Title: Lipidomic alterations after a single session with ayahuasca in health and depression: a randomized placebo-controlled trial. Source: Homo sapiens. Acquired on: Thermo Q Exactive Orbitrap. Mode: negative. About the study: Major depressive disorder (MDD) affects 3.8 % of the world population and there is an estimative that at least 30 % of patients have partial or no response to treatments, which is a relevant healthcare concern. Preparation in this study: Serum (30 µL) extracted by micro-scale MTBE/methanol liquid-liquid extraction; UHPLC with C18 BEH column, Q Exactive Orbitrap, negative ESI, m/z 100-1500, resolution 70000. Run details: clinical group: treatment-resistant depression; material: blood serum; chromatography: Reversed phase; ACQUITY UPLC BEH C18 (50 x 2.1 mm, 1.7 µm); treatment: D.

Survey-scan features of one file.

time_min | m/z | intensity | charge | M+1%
3.80 | 140.972 | 1.2e5 | - | -
3.81 | 337.215 | 1.3e5 | - | -
3.81 | 316.925 | 9.3e4 | - | -
3.83 | 256.919 | 1.5e5 | - | -
3.83 | 145.087 | 9.3e4 | - | -
3.83 | 156.951 | 8.3e4 | - | -
3.85 | 283.191 | 7.4e4 | - | -
3.86 | 125.900 | 1.3e5 | - | -
3.86 | 279.918 | 7.8e4 | - | -
3.87 | 289.909 | 1.6e5 | - | -
3.87 | 274.879 | 7.5e4 | - | -
3.88 | 216.989 | 1.2e5 | - | -
3.88 | 540.321 | 8.9e4 | - | -
3.89 | 141.011 | 2.5e5 | - | -
3.89 | 146.960 | 1.2e5 | - | -
3.89 | 248.080 | 1.1e5 | - | -
3.89 | 367.886 | 7.8e4 | - | -
3.92 | 268.901 | 2.5e5 | - | -
3.92 | 140.913 | 9.4e4 | - | -
3.94 | 217.088 | 1.2e5 | - | -
3.94 | 448.846 | 1.0e5 | - | -
3.97 | 183.005 | 8.3e4 | - | -
3.98 | 209.969 | 4.6e5 | - | -
3.98 | 123.902 | 3.2e5 | - | -
3.98 | 357.192 | 8.8e4 | - | -
3.98 | 241.181 | 8.0e4 | - | -
4.00 | 141.062 | 1.3e5 | - | -
4.00 | 423.260 | 8.1e4 | - | -
4.00 | 194.928 | 7.9e4 | - | -
4.02 | 419.240 | 2.1e5 | - | -
4.02 | 348.876 | 1.9e5 | - | -
4.02 | 495.225 | 1.5e5 | - | -
4.02 | 223.798 | 1.2e5 | - | -
4.02 | 352.949 | 9.8e4 | - | -
4.02 | 494.828 | 7.7e4 | - | -
4.03 | 145.098 | 2.3e5 | - | -
4.03 | 429.198 | 1.4e5 | - | -
4.03 | 393.268 | 1.2e5 | - | -
4.03 | 216.916 | 8.9e4 | - | -
4.03 | 353.209 | 8.6e4 | - | -
4.04 | 397.244 | 1.2e5 | - | -
4.04 | 305.249 | 1.0e5 | - | -
4.04 | 286.951 | 8.7e4 | - | -
4.04 | 276.931 | 7.5e4 | - | -
4.05 | 436.858 | 7.4e4 | - | -
4.07 | 418.913 | 8.8e4 | - | -
4.08 | 279.918 | 8.5e4 | - | -
4.08 | 345.155 | 7.7e4 | - | -
4.09 | 125.900 | 1.2e5 | - | -
4.09 | 428.915 | 8.0e4 | - | -
4.10 | 224.023 | 8.4e4 | - | -
4.13 | 146.961 | 9.1e4 | - | -
4.15 | 125.900 | 1.2e5 | - | -
4.15 | 129.019 | 7.7e4 | - | -
4.16 | 141.012 | 2.3e5 | - | -
4.16 | 140.972 | 1.3e5 | - | -
4.16 | 261.134 | 7.9e4 | - | -
4.17 | 236.953 | 1.6e5 | - | -
4.19 | 376.892 | 8.1e4 | - | -
4.19 | 116.080 | 7.5e4 | - | -
4.20 | 248.080 | 8.0e4 | - | -
4.22 | 371.170 | 7.8e4 | - | -
4.22 | 112.002 | 7.8e4 | - | -
4.24 | 243.160 | 8.1e4 | - | -
4.24 | 131.061 | 7.7e4 | - | -
4.25 | 435.861 | 8.1e4 | - | -
4.26 | 412.343 | 9.9e4 | - | -
4.26 | 572.805 | 9.6e4 | - | -
4.26 | 259.155 | 8.7e4 | - | -
4.29 | 130.992 | 1.5e5 | - | -
4.31 | 252.979 | 1.5e5 | - | -
4.31 | 428.338 | 1.2e5 | - | -
4.31 | 520.282 | 9.6e4 | - | -
4.32 | 278.001 | 3.0e5 | - | -
4.32 | 328.959 | 2.8e5 | - | -
4.32 | 141.011 | 2.2e5 | - | -
4.32 | 358.951 | 9.0e4 | - | -
4.32 | 221.800 | 8.5e4 | - | -
4.32 | 222.977 | 7.5e4 | - | -
4.32 | 389.182 | 7.4e4 | - | -
4.33 | 380.033 | 3.9e5 | 1 | 23
4.33 | 353.014 | 3.0e5 | 1 | 21
4.33 | 307.993 | 2.5e5 | - | -
4.33 | 470.261 | 8.3e4 | - | -
4.33 | 452.072 | 7.6e4 | - | -
4.35 | 471.282 | 1.2e5 | - | -
4.35 | 141.063 | 1.0e5 | - | -
4.35 | 140.974 | 1.0e5 | - | -
4.35 | 146.961 | 7.3e4 | - | -
4.36 | 285.207 | 8.7e4 | - | -
4.37 | 270.899 | 1.3e5 | - | -
4.37 | 479.320 | 1.1e5 | - | -
4.38 | 171.066 | 7.9e4 | - | -
4.41 | 452.278 | 2.0e5 | - | -
4.42 | 216.917 | 1.2e5 | - | -
4.42 | 127.897 | 9.8e4 | - | -
4.43 | 455.214 | 1.8e5 | - | -
4.43 | 125.900 | 1.4e5 | - | -
4.43 | 512.838 | 8.9e4 | - | -
4.44 | 449.276 | 1.6e5 | - | -
4.44 | 349.236 | 1.1e5 | - | -
4.44 | 381.338 | 8.5e4 | - | -
4.44 | 451.875 | 8.2e4 | - | -
4.46 | 419.283 | 2.8e5 | - | -
4.46 | 445.255 | 2.2e5 | 1 | 28
4.46 | 687.542 | 1.6e5 | 1 | 57
4.46 | 423.260 | 1.3e5 | - | -
4.46 | 379.225 | 7.9e4 | - | -
4.46 | 215.165 | 7.8e4 | - | -
4.47 | 141.011 | 2.9e5 | - | -
4.47 | 327.254 | 1.1e5 | - | -
4.47 | 366.226 | 9.0e4 | - | -
4.47 | 157.994 | 8.8e4 | - | -
4.48 | 521.240 | 2.4e5 | - | -
4.48 | 376.892 | 8.9e4 | - | -
4.49 | 249.150 | 8.0e4 | - | -
4.49 | 155.108 | 7.8e4 | - | -
4.51 | 257.103 | 9.1e4 | - | -
4.52 | 125.900 | 1.1e5 | - | -
4.52 | 508.813 | 8.8e4 | - | -
4.54 | 165.041 | 1.0e5 | - | -
4.55 | 352.949 | 7.8e4 | - | -
4.57 | 332.884 | 8.0e4 | - | -
4.58 | 301.078 | 8.8e4 | - | -
4.59 | 217.090 | 9.7e4 | - | -
4.60 | 146.972 | 1.2e5 | - | -
4.62 | 141.063 | 9.8e4 | - | -
4.63 | 347.878 | 8.0e4 | - | -
4.64 | 478.294 | 1.0e5 | - | -
4.64 | 413.291 | 9.1e4 | - | -
4.64 | 286.951 | 7.9e4 | - | -
4.66 | 211.931 | 7.4e4 | - | -
4.68 | 375.275 | 3.8e5 | 1 | 28
4.68 | 146.960 | 9.9e4 | - | -
4.68 | 219.999 | 7.7e4 | - | -
4.69 | 125.900 | 1.4e5 | - | -
4.69 | 453.289 | 8.3e4 | - | -
4.69 | 223.798 | 8.0e4 | - | -
4.69 | 127.076 | 7.4e4 | - | -
4.70 | 141.012 | 2.9e5 | - | -
4.70 | 229.144 | 7.9e4 | - | -
4.70 | 259.155 | 7.7e4 | - | -
4.70 | 378.985 | 7.6e4 | - | -
4.70 | 139.023 | 7.3e4 | - | -
4.71 | 564.344 | 1.3e5 | - | -
4.71 | 216.989 | 1.2e5 | - | -
4.73 | 173.045 | 7.8e4 | - | -
4.73 | 547.312 | 7.6e4 | - | -
4.74 | 131.061 | 8.3e4 | - | -
4.74 | 192.139 | 7.8e4 | - | -
4.74 | 259.119 | 7.3e4 | - | -
4.78 | 146.972 | 1.2e5 | - | -
4.78 | 217.091 | 8.7e4 | - | -
4.78 | 602.346 | 8.3e4 | - | -
4.79 | 140.973 | 1.1e5 | - | -
4.80 | 141.062 | 1.2e5 | - | -
4.80 | 387.026 | 1.2e5 | - | -
4.81 | 197.963 | 1.6e5 | - | -
4.81 | 412.874 | 8.3e4 | - | -
4.82 | 526.315 | 1.2e5 | - | -
4.82 | 216.918 | 1.2e5 | - | -
4.82 | 279.918 | 9.7e4 | - | -
4.84 | 112.002 | 8.2e4 | - | -
4.84 | 457.998 | 8.0e4 | - | -
4.84 | 403.197 | 7.3e4 | - | -
4.85 | 257.240 | 8.2e4 | - | -
4.86 | 626.347 | 2.0e5 | 1 | 40
4.87 | 248.080 | 1.0e5 | - | -
4.89 | 141.061 | 1.3e5 | - | -
4.90 | 352.949 | 8.9e4 | - | -
4.91 | 173.082 | 9.9e4 | - | -
4.94 | 146.960 | 1.1e5 | - | -
4.96 | 216.920 | 1.2e5 | - | -
5.00 | 223.798 | 7.8e4 | - | -
5.01 | 376.892 | 7.4e4 | - | -
5.06 | 331.176 | 7.9e4 | - | -
5.06 | 359.208 | 7.5e4 | - | -
5.08 | 552.331 | 2.1e5 | 1 | 54
5.08 | 216.989 | 1.2e5 | - | -
5.10 | 146.960 | 1.2e5 | - | -
5.11 | 470.287 | 2.3e5 | - | -
5.12 | 141.011 | 2.5e5 | - | -
5.12 | 140.972 | 1.3e5 | - | -
5.13 | 578.346 | 1.8e5 | 1 | 30
5.16 | 411.162 | 1.3e5 | - | -
5.16 | 218.963 | 7.3e4 | - | -
5.17 | 142.012 | 9.4e4 | - | -
5.20 | 173.045 | 7.4e4 | - | -
5.21 | 698.287 | 1.1e5 | - | -
5.21 | 392.266 | 7.9e4 | - | -
5.22 | 183.005 | 9.5e4 | - | -
5.22 | 512.838 | 7.9e4 | - | -
5.22 | 301.078 | 7.7e4 | - | -
5.22 | 550.840 | 7.4e4 | - | -
5.23 | 295.264 | 1.3e5 | - | -
5.23 | 681.296 | 1.2e5 | - | -
5.23 | 671.268 | 1.2e5 | - | -
5.24 | 216.989 | 1.1e5 | - | -
5.24 | 221.999 | 9.8e4 | - | -
5.24 | 187.134 | 9.0e4 | - | -
5.26 | 141.061 | 1.4e5 | - | -
5.26 | 217.087 | 1.2e5 | - | -
5.26 | 442.980 | 1.2e5 | - | -
5.26 | 194.928 | 8.0e4 | - | -
5.27 | 390.312 | 4.3e5 | - | -
5.27 | 192.139 | 8.5e4 | - | -
5.27 | 344.999 | 8.4e4 | - | -
5.27 | 624.236 | 7.8e4 | - | -
5.28 | 548.258 | 1.0e5 | - | -
5.32 | 146.972 | 9.9e4 | - | -
5.32 | 297.280 | 8.7e4 | - | -
5.33 | 547.261 | 2.4e5 | - | -
5.33 | 290.906 | 7.6e4 | - | -
5.34 | 376.187 | 1.7e5 | - | -
5.34 | 396.983 | 1.1e5 | - | -
5.34 | 274.962 | 8.9e4 | - | -
5.34 | 142.012 | 7.4e4 | - | -
5.36 | 614.985 | 8.9e4 | - | -
5.36 | 544.287 | 8.7e4 | - | -
5.36 | 470.261 | 8.5e4 | - | -
5.38 | 141.012 | 2.2e5 | - | -
5.38 | 463.013 | 2.2e5 | - | -
5.39 | 280.974 | 3.7e5 | - | -
5.39 | 411.162 | 1.1e5 | - | -
5.40 | 355.011 | 3.9e5 | - | -
5.40 | 381.032 | 1.3e5 | - | -
5.40 | 186.114 | 9.0e4 | - | -
5.42 | 389.078 | 4.1e5 | - | -
5.42 | 158.975 | 3.4e5 | - | -
5.42 | 491.245 | 2.9e5 | - | -
5.42 | 490.250 | 2.3e5 | - | -
5.42 | 207.012 | 1.9e5 | - | -
5.42 | 369.301 | 1.6e5 | - | -
5.42 | 169.017 | 1.6e5 | - | -
5.42 | 271.119 | 1.2e5 | - | -
5.42 | 246.994 | 1.1e5 | - | -
5.43 | 507.354 | 4.0e5 | - | -
5.43 | 618.299 | 3.9e5 | 1 | 39
5.43 | 591.280 | 3.6e5 | - | -
5.43 | 213.026 | 3.5e5 | - | -
5.43 | 406.288 | 3.4e5 | - | -
5.43 | 319.034 | 2.8e5 | - | -
5.43 | 312.172 | 2.8e5 | - | -
5.43 | 159.103 | 2.0e5 | - | -
5.43 | 257.140 | 1.7e5 | - | -
5.43 | 178.095 | 1.6e5 | - | -
5.43 | 359.172 | 1.5e5 | - | -
5.43 | 201.077 | 1.4e5 | - | -
5.43 | 131.071 | 1.3e5 | - | -
5.43 | 531.284 | 1.2e5 | - | -
5.43 | 125.043 | 1.2e5 | - | -
5.43 | 183.033 | 1.1e5 | - | -
5.44 | 585.509 | 4.7e5 | 1 | 48
5.44 | 493.339 | 4.4e5 | 1 | 36
5.44 | 137.028 | 4.2e5 | - | -
5.44 | 289.166 | 4.1e5 | - | -
5.44 | 372.275 | 3.5e5 | - | -
5.44 | 318.036 | 3.3e5 | - | -
5.44 | 377.004 | 2.7e5 | - | -
5.44 | 269.212 | 2.6e5 | - | -
5.44 | 287.044 | 2.2e5 | - | -
5.44 | 199.098 | 2.1e5 | - | -
5.44 | 243.124 | 2.0e5 | - | -
5.44 | 357.192 | 1.9e5 | - | -
5.44 | 245.997 | 1.7e5 | - | -
5.44 | 302.999 | 1.6e5 | - | -
5.44 | 267.233 | 1.5e5 | - | -
5.44 | 273.135 | 1.5e5 | - | -
5.44 | 430.991 | 1.4e5 | - | -
5.44 | 227.129 | 1.4e5 | - | -
5.44 | 157.050 | 1.3e5 | - | -
5.44 | 382.013 | 1.3e5 | - | -
5.44 | 227.092 | 1.2e5 | - | -
5.44 | 127.076 | 1.2e5 | - | -
5.44 | 283.192 | 1.1e5 | - | -
5.44 | 285.271 | 1.1e5 | - | -
5.44 | 155.108 | 1.0e5 | - | -
5.44 | 301.166 | 8.9e4 | - | -
5.45 | 228.045 | 2.9e5 | - | -
5.45 | 141.011 | 2.8e5 | - | -
5.45 | 381.338 | 2.3e5 | - | -
5.45 | 168.020 | 1.8e5 | - | -
5.45 | 415.234 | 1.7e5 | - | -
5.45 | 139.007 | 1.6e5 | - | -
5.45 | 285.207 | 1.6e5 | - | -
5.45 | 496.313 | 1.5e5 | - | -
5.45 | 327.254 | 1.4e5 | - | -
5.45 | 313.165 | 1.3e5 | - | -
5.45 | 229.045 | 1.2e5 | - | -
5.45 | 175.097 | 1.2e5 | - | -
5.45 | 387.202 | 1.0e5 | - | -
5.45 | 165.041 | 9.1e4 | - | -
5.46 | 132.868 | 3.8e5 | - | -
5.46 | 392.266 | 3.6e5 | - | -
5.46 | 613.541 | 3.1e5 | - | -
5.46 | 265.148 | 3.1e5 | - | -
5.46 | 437.276 | 3.0e5 | - | -
5.46 | 159.066 | 2.8e5 | - | -
5.46 | 304.964 | 2.3e5 | - | -
5.46 | 215.093 | 2.3e5 | - | -
5.46 | 471.282 | 2.2e5 | - | -
5.46 | 194.956 | 2.1e5 | - | -
5.46 | 661.526 | 2.1e5 | - | -
5.46 | 593.277 | 2.1e5 | - | -
5.46 | 363.043 | 2.1e5 | - | -
5.46 | 217.108 | 2.1e5 | - | -
5.46 | 449.258 | 2.0e5 | - | -
5.46 | 315.145 | 1.9e5 | - | -
5.46 | 229.108 | 1.8e5 | - | -
5.46 | 412.895 | 1.7e5 | - | -
5.46 | 242.176 | 1.7e5 | - | -
5.46 | 343.177 | 1.7e5 | - | -
5.46 | 345.156 | 1.6e5 | - | -
5.46 | 216.918 | 1.5e5 | - | -
5.46 | 140.972 | 1.5e5 | - | -
5.46 | 490.874 | 1.5e5 | - | -
5.46 | 449.098 | 1.4e5 | - | -
5.46 | 329.161 | 1.4e5 | - | -
5.46 | 347.171 | 1.3e5 | - | -
5.46 | 555.303 | 1.2e5 | - | -
5.46 | 145.087 | 1.1e5 | - | -
5.46 | 163.076 | 9.4e4 | - | -
5.48 | 467.286 | 2.8e5 | - | -
5.48 | 337.236 | 2.3e5 | - | -
5.48 | 592.282 | 2.1e5 | - | -
5.48 | 339.291 | 1.6e5 | - | -
5.48 | 224.993 | 1.3e5 | - | -
5.48 | 413.220 | 1.1e5 | - | -
5.48 | 259.155 | 1.1e5 | - | -
5.48 | 171.066 | 1.0e5 | - | -
5.49 | 141.011 | 2.4e5 | - | -
5.49 | 463.013 | 2.0e5 | - | -
5.49 | 445.258 | 1.8e5 | - | -
5.49 | 173.118 | 1.7e5 | - | -
5.49 | 331.140 | 1.6e5 | - | -
5.49 | 125.900 | 1.6e5 | - | -
5.49 | 373.187 | 1.6e5 | - | -
5.49 | 351.221 | 1.6e5 | - | -
5.49 | 314.916 | 9.7e4 | - | -
5.50 | 540.322 | 4.5e5 | - | -
5.50 | 513.303 | 2.8e5 | - | -
5.50 | 538.999 | 2.1e5 | - | -
5.51 | 115.921 | 2.4e5 | - | -
5.51 | 252.979 | 2.0e5 | - | -
5.51 | 253.145 | 1.1e5 | - | -
5.51 | 145.098 | 1.0e5 | - | -
5.51 | 259.119 | 1.0e5 | - | -
5.51 | 229.144 | 8.1e4 | - | -
5.52 | 125.900 | 1.3e5 | - | -
5.52 | 225.113 | 7.7e4 | - | -
5.54 | 328.959 | 2.4e5 | - | -
5.54 | 360.977 | 2.0e5 | - | -
5.54 | 614.985 | 1.0e5 | - | -
5.54 | 394.981 | 1.0e5 | - | -
5.54 | 231.087 | 9.5e4 | - | -
5.54 | 136.017 | 7.7e4 | - | -
5.56 | 122.033 | 8.9e4 | - | -
5.59 | 141.011 | 2.4e5 | - | -
5.59 | 391.316 | 9.3e4 | - | -
5.59 | 223.798 | 8.0e4 | - | -
5.60 | 257.240 | 1.3e5 | - | -
5.61 | 365.889 | 1.1e5 | - | -
5.61 | 660.349 | 1.0e5 | - | -
5.62 | 361.012 | 1.2e5 | - | -
5.62 | 125.043 | 7.3e4 | - | -
5.63 | 572.805 | 9.0e4 | - | -
5.63 | 131.061 | 7.9e4 | - | -
5.65 | 360.017 | 1.4e5 | - | -
5.65 | 300.263 | 7.5e4 | - | -
5.66 | 236.953 | 1.4e5 | - | -
5.66 | 146.972 | 1.1e5 | - | -
5.66 | 111.020 | 7.3e4 | - | -
5.67 | 532.982 | 1.1e5 | - | -
5.67 | 145.098 | 7.4e4 | - | -
5.67 | 230.028 | 7.3e4 | - | -
5.68 | 418.913 | 8.0e4 | - | -
5.72 | 415.307 | 3.0e5 | 1 | 29
5.72 | 307.993 | 1.9e5 | - | -
5.72 | 141.063 | 1.1e5 | - | -
5.72 | 270.252 | 9.4e4 | - | -
5.72 | 237.951 | 9.0e4 | - | -
5.72 | 407.266 | 7.7e4 | - | -
5.73 | 624.236 | 8.2e4 | - | -
5.76 | 146.972 | 1.0e5 | - | -
5.77 | 256.946 | 1.3e5 | - | -
5.77 | 424.856 | 9.4e4 | - | -
5.78 | 391.908 | 4.6e5 | - | -
5.78 | 364.928 | 8.8e4 | - | -
5.79 | 194.928 | 9.2e4 | - | -
5.82 | 459.260 | 7.9e4 | - | -
5.82 | 206.980 | 7.7e4 | - | -
5.83 | 330.956 | 1.2e5 | - | -
5.83 | 430.836 | 8.8e4 | - | -
5.84 | 219.999 | 7.7e4 | - | -
5.84 | 290.906 | 7.3e4 | - | -
5.85 | 141.011 | 2.7e5 | - | -
5.85 | 147.963 | 1.5e5 | - | -
5.88 | 689.558 | 1.8e5 | 1 | 31
5.88 | 447.271 | 9.2e4 | - | -
5.89 | 421.299 | 1.1e5 | - | -
